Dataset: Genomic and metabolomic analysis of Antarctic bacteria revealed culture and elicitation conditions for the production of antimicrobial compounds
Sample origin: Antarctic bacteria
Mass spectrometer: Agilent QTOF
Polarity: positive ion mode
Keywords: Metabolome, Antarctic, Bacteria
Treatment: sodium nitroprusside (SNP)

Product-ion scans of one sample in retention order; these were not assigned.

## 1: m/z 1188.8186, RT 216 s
MAIN PEAKS, > 15 %: m/z 1188.823
OTHER PEAKS, ≤ 15 %: m/z 59.058 217.093 264.117 407.291 458.393 468.284 610.391 647.350 661.401 682.549 729.542 898.660 925.650 996.746 997.728 1019.761 1023.759 1041.749 1060.430 1060.542 1145.554

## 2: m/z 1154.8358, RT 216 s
MAIN PEAKS, > 15 %: m/z 1154.840
OTHER PEAKS, ≤ 15 %: m/z 563.335 602.363 649.388 662.383 870.468 993.807 1099.972 1109.594 1148.008 1148.454 1148.654 1150.517 1150.716

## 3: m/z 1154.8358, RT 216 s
MAIN PEAKS, > 15 %: m/z 1154.839
OTHER PEAKS, ≤ 15 %: m/z 476.393 676.411 728.548 899.029 942.667 942.719 992.786 1041.799 1136.812 1138.888 1147.633 1148.055 1150.478 1152.277 1152.793

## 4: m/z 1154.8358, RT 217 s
MAIN PEAKS, > 15 %: m/z 1154.834
OTHER PEAKS, ≤ 15 %: m/z 97.025 115.021 293.185 309.202 313.306 378.198 479.288 530.341 643.402 676.393 763.452 824.669 898.645 926.755 942.665 992.795 993.854 997.729 1023.736 1033.753 1149.942

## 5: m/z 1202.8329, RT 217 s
MAIN PEAKS, > 15 %: m/z 1202.838
OTHER PEAKS, ≤ 15 %: m/z 150.088 670.820 862.671 956.699 991.730 1175.822 1185.804 1188.901 1195.687 1196.174 1197.406 1199.298

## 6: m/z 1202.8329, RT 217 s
MAIN PEAKS, > 15 %: m/z 1202.835
OTHER PEAKS, ≤ 15 %: m/z 324.182 394.220 422.219 460.286 625.314 682.534 710.530 799.557 853.493 939.674 942.654 943.684 1055.745 1055.802 1121.869 1146.847 1158.812 1158.871 1172.293 1184.820 1195.258

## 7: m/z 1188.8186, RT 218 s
MAIN PEAKS, > 15 %: m/z 1188.822
OTHER PEAKS, ≤ 15 %: m/z 207.109 255.123 538.351 1120.540

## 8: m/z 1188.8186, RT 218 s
MAIN PEAKS, > 15 %: m/z 1188.821
OTHER PEAKS, ≤ 15 %: m/z 979.704 1023.731 1041.778 1119.568 1121.488 1144.791 1175.387 1180.992 1183.527

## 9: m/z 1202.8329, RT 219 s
MAIN PEAKS, > 15 %: m/z 1202.835
OTHER PEAKS, ≤ 15 %: m/z 515.810 804.646 959.864 1089.722 1158.859 1189.563 1196.798 1197.886 1198.903

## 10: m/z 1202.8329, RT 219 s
MAIN PEAKS, > 15 %: m/z 1202.836
OTHER PEAKS, ≤ 15 %: m/z 185.786 615.363 628.496 791.625 994.750 1016.052 1055.783 1136.849 1195.865 1196.140 1196.260 1198.138 1199.587

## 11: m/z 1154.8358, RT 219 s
MAIN PEAKS, > 15 %: m/z 1154.844
OTHER PEAKS, ≤ 15 %: m/z 423.149 541.738 548.300 779.632 992.828 1042.119 1148.514 1148.646 1148.920 1149.393 1151.800 1152.173

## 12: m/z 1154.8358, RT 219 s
MAIN PEAKS, > 15 %: m/z 1154.841
OTHER PEAKS, ≤ 15 %: m/z 71.083 440.155 446.274 451.821 899.673 992.816 1016.074 1041.750 1054.164 1081.641 1081.883 1136.362 1147.085 1147.307 1147.912 1148.209 1151.335 1151.422

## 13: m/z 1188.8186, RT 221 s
MAIN PEAKS, > 15 %: m/z 1188.821
OTHER PEAKS, ≤ 15 %: m/z 132.100 354.209 445.285 665.355 995.793 1023.705 1144.790 1181.951 1182.284 1182.355

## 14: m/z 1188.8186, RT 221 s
MAIN PEAKS, > 15 %: m/z 1188.818
OTHER PEAKS, ≤ 15 %: m/z 575.285 609.373 679.373 709.550 753.559 842.640 898.646 1170.781 1171.963 1181.505 1182.046 1182.902 1186.842

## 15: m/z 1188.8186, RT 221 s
MAIN PEAKS, > 15 %: m/z 1188.823
OTHER PEAKS, ≤ 15 %: m/z 445.288 445.320 467.284 507.506 538.321 626.353 795.628 841.626 910.696 996.734 1041.772 1042.710 1043.369 1067.136 1121.823 1133.708 1146.848 1152.806 1181.749 1182.724 1182.926

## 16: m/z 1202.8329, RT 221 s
MAIN PEAKS, > 15 %: m/z 1202.835
OTHER PEAKS, ≤ 15 %: m/z 894.670 965.727 1119.709 1159.860 1165.154 1195.781 1195.996 1196.833

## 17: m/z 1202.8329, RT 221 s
MAIN PEAKS, > 15 %: m/z 1202.836
OTHER PEAKS, ≤ 15 %: m/z 135.885 371.125 473.266 551.564 628.369 750.447 852.515 853.464 1057.833 1158.816 1195.901 1196.068 1196.714 1197.886

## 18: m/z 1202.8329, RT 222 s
MAIN PEAKS, > 15 %: m/z 1202.835
OTHER PEAKS, ≤ 15 %: m/z 59.060 137.050 300.015 375.250 675.432 792.454 810.455 853.475 881.759 901.768 919.469 923.674 942.719 961.314 1028.799 1055.747 1147.916 1156.836 1160.908 1196.009 1196.176

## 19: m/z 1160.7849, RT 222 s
MAIN PEAKS, > 15 %: m/z 1160.788
OTHER PEAKS, ≤ 15 %: m/z 559.308 587.433 714.302 914.632 919.794 1092.803 1122.252 1142.795 1153.616 1154.275 1154.544 1154.673 1156.860 1157.038

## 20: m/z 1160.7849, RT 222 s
MAIN PEAKS, > 15 %: m/z 1160.788
OTHER PEAKS, ≤ 15 %: m/z 112.000 480.289 794.448 1013.709 1035.565 1092.017 1156.072 1156.331 1156.811 1157.177

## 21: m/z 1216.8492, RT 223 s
MAIN PEAKS, > 15 %: m/z 1216.856
OTHER PEAKS, ≤ 15 %: m/z 1025.775 1069.774

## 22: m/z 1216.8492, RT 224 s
MAIN PEAKS, > 15 %: m/z 1216.855
OTHER PEAKS, ≤ 15 %: m/z 205.885 399.234 556.296 752.448 823.668 918.819 924.728 953.687 1021.922 1023.762 1103.756 1110.262 1148.878 1208.927 1209.200 1210.258 1212.484

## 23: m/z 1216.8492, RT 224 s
MAIN PEAKS, > 15 %: m/z 1216.855
OTHER PEAKS, ≤ 15 %: m/z 59.050 477.260 488.283 548.316 624.325 838.484 839.463 924.695 925.709 926.694 951.667 957.246 963.225 970.676 970.762 1008.737 1069.771 1170.856 1172.828 1181.822 1202.248

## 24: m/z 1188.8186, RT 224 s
MAIN PEAKS, > 15 %: m/z 1188.823
OTHER PEAKS, ≤ 15 %: m/z 639.335 697.748 1146.500 1173.526 1181.940 1182.392 1183.188 1186.331 1186.702

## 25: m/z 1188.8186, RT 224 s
MAIN PEAKS, > 15 %: m/z 1188.819
OTHER PEAKS, ≤ 15 %: m/z 332.176 472.783 479.753 537.985 585.265 925.686 927.779 943.230 1022.757 1041.731 1124.235 1170.804 1171.822 1181.168 1182.071 1183.427 1184.609

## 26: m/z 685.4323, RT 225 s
MAIN PEAKS, > 15 %: m/z 685.435
OTHER PEAKS, ≤ 15 %: m/z 681.931

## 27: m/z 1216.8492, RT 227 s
MAIN PEAKS, > 15 %: m/z 1216.855
OTHER PEAKS, ≤ 15 %: m/z 267.314 332.189 401.221 597.483 642.522 1069.781 1209.955 1213.616 1213.809 1214.628

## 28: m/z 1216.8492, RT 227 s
MAIN PEAKS, > 15 %: m/z 1216.851
OTHER PEAKS, ≤ 15 %: m/z 157.120 204.164 301.108 384.257 430.921 468.298 501.268 614.357 644.495 645.393 683.362 831.772 970.762 1023.761 1026.717 1052.784 1069.794 1199.899 1200.426 1210.823 1211.827

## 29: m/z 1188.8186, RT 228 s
MAIN PEAKS, > 15 %: m/z 1188.819
OTHER PEAKS, ≤ 15 %: m/z 548.290 665.351 924.684 1023.750 1144.793 1145.821 1162.797 1169.403

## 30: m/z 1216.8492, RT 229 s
MAIN PEAKS, > 15 %: m/z 1216.854
OTHER PEAKS, ≤ 15 %: m/z 540.426 1012.931 1161.075 1194.228 1214.825 1215.027

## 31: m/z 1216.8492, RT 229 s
MAIN PEAKS, > 15 %: m/z 1216.852
OTHER PEAKS, ≤ 15 %: m/z 265.277 336.190 530.329 570.355 1069.805 1070.766 1152.840 1180.870 1209.668 1210.124 1210.885 1213.291 1213.879

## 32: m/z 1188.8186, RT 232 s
MAIN PEAKS, > 15 %: m/z 1188.816
OTHER PEAKS, ≤ 15 %: m/z 177.059 263.268 336.179 350.199 393.177 429.804 492.283 501.283 548.293 804.196 881.645 896.699 951.722 1030.820 1041.716 1120.873 1121.833 1123.862 1180.560 1182.036 1184.877

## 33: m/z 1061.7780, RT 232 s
MAIN PEAKS, > 15 %: m/z 1061.780
OTHER PEAKS, ≤ 15 %: m/z 899.705 899.743 900.689 900.753 1056.589 1057.882

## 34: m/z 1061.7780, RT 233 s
MAIN PEAKS, > 15 %: m/z 1061.779
OTHER PEAKS, ≤ 15 %: m/z 458.704 706.214 899.729 900.773 901.721 1059.099 1060.043

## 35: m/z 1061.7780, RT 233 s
MAIN PEAKS, > 15 %: m/z 899.729 900.732 1061.780
OTHER PEAKS, ≤ 15 %: m/z 185.036 203.057 228.059 413.267 574.384 575.303 632.742 636.063 748.450 881.706 897.866 900.919 901.736 902.004 902.452 902.748 911.149 1055.627

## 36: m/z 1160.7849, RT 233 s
MAIN PEAKS, > 15 %: m/z 1160.793
OTHER PEAKS, ≤ 15 %: m/z 408.942 774.454 816.982 869.510 1093.789 1155.507 1158.395

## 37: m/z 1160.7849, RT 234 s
MAIN PEAKS, > 15 %: m/z 1160.786
OTHER PEAKS, ≤ 15 %: m/z 176.171 489.222 491.272 627.407 981.781

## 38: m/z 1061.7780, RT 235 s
MAIN PEAKS, > 15 %: m/z 1061.785
OTHER PEAKS, ≤ 15 %: m/z 313.306 899.743 1049.275 1055.546

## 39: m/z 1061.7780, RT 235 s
MAIN PEAKS, > 15 %: m/z 1061.780
OTHER PEAKS, ≤ 15 %: m/z 487.766 881.723 899.749 900.726 902.639 1009.703 1055.164 1056.299 1058.917 1058.989

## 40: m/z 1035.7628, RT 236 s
MAIN PEAKS, > 15 %: m/z 1035.769
OTHER PEAKS, ≤ 15 %: m/z 873.721 873.753 874.703 1029.179 1031.020 1031.131

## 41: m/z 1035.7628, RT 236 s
MAIN PEAKS, > 15 %: m/z 1035.767
OTHER PEAKS, ≤ 15 %: m/z 59.058 185.051 547.284 873.718 874.741 1033.109

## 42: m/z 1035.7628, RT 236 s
MAIN PEAKS, > 15 %: m/z 873.716 874.711 1035.763
OTHER PEAKS, ≤ 15 %: m/z 203.051 223.881 271.101 306.108 414.250 438.833 575.303 855.690 856.671 870.337 872.529 874.527 875.715 876.721 878.603 933.659 942.330 1020.698 1029.921

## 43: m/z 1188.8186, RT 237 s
MAIN PEAKS, > 15 %: m/z 1188.819
OTHER PEAKS, ≤ 15 %: m/z 710.574 896.659 935.710 951.726 1137.969 1148.374 1149.109 1183.272

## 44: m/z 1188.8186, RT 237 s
MAIN PEAKS, > 15 %: m/z 1188.818
OTHER PEAKS, ≤ 15 %: m/z 137.045 166.081 227.198 421.287 504.308 589.624 689.417 690.405 808.781 904.274 1027.836 1038.855 1124.790 1133.182 1156.826 1181.905 1182.559 1186.389

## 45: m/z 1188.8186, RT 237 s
MAIN PEAKS, > 15 %: m/z 1188.820
OTHER PEAKS, ≤ 15 %: m/z 59.063 119.080 125.125 140.112 152.054 162.096 164.066 176.033 193.122 313.130 338.141 626.351 628.413 734.074 770.722 796.624 833.508 906.494 1042.744 1145.923 1171.880

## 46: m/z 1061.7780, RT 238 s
MAIN PEAKS, > 15 %: m/z 1061.786
OTHER PEAKS, ≤ 15 %: m/z 248.889 606.603 789.836 899.731 900.728

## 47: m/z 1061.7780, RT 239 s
MAIN PEAKS, > 15 %: m/z 899.731 1061.784
OTHER PEAKS, ≤ 15 %: m/z 109.100 117.054 130.056 175.142 185.040 203.061 547.264 881.733 900.735 901.354 901.730 901.797 902.718

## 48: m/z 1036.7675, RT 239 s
MAIN PEAKS, > 15 %: m/z 874.715 1036.771
OTHER PEAKS, ≤ 15 %: m/z 59.050 138.055 185.040 203.048 224.019 289.120 814.692 835.750 856.720 873.719 875.261 875.714 876.715

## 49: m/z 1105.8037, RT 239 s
MAIN PEAKS, > 15 %: m/z 1105.807
OTHER PEAKS, ≤ 15 %: m/z 425.492 505.069 925.759 926.736 943.739 943.773 945.753 1101.913 1102.370 1103.649

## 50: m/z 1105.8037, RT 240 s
MAIN PEAKS, > 15 %: m/z 943.757 1105.808
OTHER PEAKS, ≤ 15 %: m/z 59.058 95.082 101.055 190.103 204.116 238.783 389.077 548.261 558.549 627.401 628.386 925.766 926.738 926.770 944.742 944.780 970.773 983.772 1037.806 1038.774
